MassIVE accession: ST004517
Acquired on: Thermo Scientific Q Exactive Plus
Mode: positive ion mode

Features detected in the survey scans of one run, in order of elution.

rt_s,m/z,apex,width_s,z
500,886.5210,8.3e5,8,1
500,318.1962,6.1e5,4,2
502,435.2511,4.3e6,6,2
502,408.2695,7.4e5,4,2
502,518.3531,5.9e5,7,1
503,387.1648,3.4e6,5,1
503,916.5676,3.3e6,3,1
503,481.3165,2.8e6,4,2
503,432.2227,2.7e6,6,1
503,409.1467,1.6e6,5,1
503,466.2932,1.4e6,9,2
503,237.0755,7.6e5,5,1
504,227.1278,2.3e6,6,1
504,469.7782,7.1e5,4,2
505,519.3242,8.3e5,10,2
505,448.2590,1.6e6,4,2
505,456.7721,6.3e5,4,-
506,459.2675,2.7e6,10,2
506,400.2904,7.6e5,8,1
506,930.5470,6.3e5,8,-
509,450.7542,9.6e5,10,2
510,371.2331,4.3e6,4,2
510,98.9841,2.3e6,2,-
510,724.4318,2.2e6,4,1
510,362.7197,1.9e6,4,2
510,488.3064,1.1e6,8,2
510,340.2091,8.8e5,3,2
511,457.2640,4.5e6,6,2
511,503.3295,2.7e6,3,2
511,960.5937,2.4e6,3,1
511,430.2826,9.0e5,4,2
511,541.3371,8.3e5,9,2
511,491.7912,7.9e5,3,2
512,218.2115,4.7e6,4,1
513,470.2718,1.3e6,5,2
513,174.1852,8.8e5,4,-
513,478.7851,5.9e5,4,-
514,481.2804,3.0e6,9,2
514,386.2563,6.1e5,4,2
514,974.5733,6.0e5,8,1
514,249.1121,5.9e5,4,-
515,127.0154,3.3e6,5,-
515,228.1360,1.8e6,6,1
515,205.0601,7.0e5,4,-
516,418.1705,7.8e5,7,1
517,334.1549,1.3e6,4,1
517,472.7671,1.0e6,9,2
517,565.3955,8.9e5,4,1
517,445.2080,8.3e5,3,-
517,378.2227,6.1e5,10,2
518,479.2770,3.8e6,6,2
518,525.3428,2.5e6,4,2
518,1004.6205,2.0e6,4,1
518,476.2488,1.8e6,5,1
518,510.3197,1.1e6,7,2
518,563.3506,7.4e5,9,2
519,431.1910,2.4e6,5,1
519,452.2956,8.9e5,5,2
519,453.1728,7.8e5,5,1
519,513.8044,6.9e5,4,2
520,768.4579,1.5e6,4,1
521,393.2459,5.0e6,4,2
521,679.2966,2.5e6,4,1
521,384.7328,2.2e6,4,2
521,362.2220,9.1e5,4,-
521,376.2197,7.0e5,4,2
521,492.2848,1.4e6,4,2
522,503.2936,2.9e6,10,2
522,273.1808,1.3e6,4,1
523,444.3165,6.3e5,7,1
524,570.3019,2.1e6,3,1
524,408.2697,6.8e5,4,2
525,319.1653,3.0e6,4,1
525,468.2493,2.6e6,3,1
525,494.7804,9.9e5,9,2
525,501.2902,3.6e6,6,2
525,547.3562,1.9e6,3,2
525,1048.6464,1.4e6,3,1
525,532.3329,8.5e5,7,2
525,551.2704,7.8e5,4,-
526,585.3637,6.5e5,9,2
527,301.1547,9.5e5,6,-
527,474.3087,7.5e5,4,2
528,309.2271,4.9e6,10,1
528,326.2537,1.5e6,11,1
528,514.2980,1.3e6,4,2
528,400.2358,9.9e5,9,2
529,525.3066,2.5e6,10,2
529,406.7461,2.6e6,5,2
529,812.4842,9.1e5,4,1
529,384.2352,8.0e5,3,-
529,398.2328,7.7e5,7,2
529,262.2378,6.3e5,4,-
530,462.1967,1.0e6,13,1
532,475.2172,2.2e6,4,1
532,516.7933,1.1e6,8,2
532,520.2748,9.8e5,6,1
532,430.2827,7.8e5,4,2
532,508.2793,6.5e5,6,2
533,523.3032,3.9e6,5,2
533,569.3701,1.4e6,4,2
533,1092.6730,8.8e5,3,1
533,317.1496,2.3e6,4,1
534,484.3013,1.6e6,6,1
534,324.2380,8.9e5,10,-
534,496.3215,7.0e5,4,2
535,281.1019,1.6e6,4,1
535,536.3109,1.2e6,4,2
535,227.1278,7.3e5,4,-
536,547.8210,1.3e6,10,1
536,262.1649,7.6e5,4,-
537,303.1703,4.1e6,6,1
537,488.3424,6.0e5,8,1
537,267.1226,5.0e6,4,1
537,249.1121,1.1e6,6,1
537,422.2488,9.6e5,10,2
537,406.2480,6.3e5,4,-
538,428.7591,3.1e6,4,2
538,547.3195,2.5e6,10,1
538,538.8063,9.7e5,8,2
538,420.2458,9.4e5,6,2
539,545.3161,3.5e6,4,2
539,379.5714,1.7e6,4,3
539,373.8959,1.4e6,4,3
539,591.3834,9.4e5,3,2
539,385.2468,6.5e5,4,3
539,1136.6992,6.4e5,4,1
539,579.8442,6.1e5,4,2
539,390.9224,6.0e5,6,3
540,285.1332,1.3e6,7,-
541,518.3345,6.4e5,4,2
541,558.3241,1.0e6,4,2
542,492.2911,1.8e6,4,1
542,506.2226,1.3e6,11,1
542,569.8343,1.2e6,9,-
542,359.2174,6.2e5,6,1
544,519.2430,1.8e6,4,1
545,575.8426,4.9e6,6,2
545,394.2467,4.2e6,3,3
545,405.5976,4.2e6,5,3
545,399.9222,3.5e6,3,3
545,388.5711,3.1e6,3,3
545,567.3294,2.9e6,5,2
545,569.3326,2.3e6,9,1
545,613.3965,8.8e5,3,2
545,560.8195,8.7e5,8,2
545,526.2925,7.0e5,3,2
545,450.7721,2.6e6,4,2
545,444.2619,1.1e6,10,2
545,442.2588,9.6e5,4,2
547,580.3371,8.0e5,3,2
549,591.3456,1.9e6,9,2
550,410.2576,1.6e6,5,3
550,635.4093,7.4e5,2,2
551,597.8557,4.0e6,6,2
551,589.3426,2.2e6,5,2
551,582.8325,7.2e5,7,2
551,398.9066,6.7e5,5,3
551,404.5822,6.7e5,5,3
553,481.2984,5.0e6,5,2
553,472.7853,2.4e6,6,2
553,550.2488,1.3e6,10,1
553,466.2751,1.1e6,10,2
553,464.2721,8.9e5,6,2
553,265.1071,6.9e5,4,1
554,563.2695,1.4e6,6,1
555,184.1152,2.2e6,6,1
556,626.3792,4.4e6,3,2
556,604.8453,6.4e5,8,2
557,424.9330,4.4e6,4,3
557,619.8689,3.1e6,6,2
557,613.3587,2.0e6,9,2
557,419.2575,1.7e6,5,3
557,611.3558,1.7e6,5,2
557,413.5820,1.3e6,5,3
557,407.9063,9.2e5,5,3
559,422.2538,6.7e5,4,3
559,414.3061,5.9e5,8,1
561,503.3114,5.0e6,4,2
561,648.3922,2.9e6,4,2
561,494.7983,2.6e6,4,2
561,635.3716,1.5e6,8,2
561,488.2881,1.1e6,10,2
561,486.2850,1.1e6,4,2
561,656.9054,4.6e6,4,2
561,458.9692,7.9e5,3,3
562,428.2574,2.3e6,4,3
562,641.8820,2.2e6,6,2
562,433.9329,2.2e6,6,3
562,422.5815,1.4e6,5,3
562,633.3688,1.1e6,6,2
563,279.1802,9.0e5,10,1
564,594.2752,1.4e6,10,1
564,607.2955,1.3e6,4,1
564,436.9293,1.0e6,3,-
564,431.2539,6.8e5,3,3
566,678.9181,4.1e6,3,2
566,312.2167,2.7e6,7,1
566,670.4047,2.4e6,3,2
566,473.6443,1.0e6,3,3
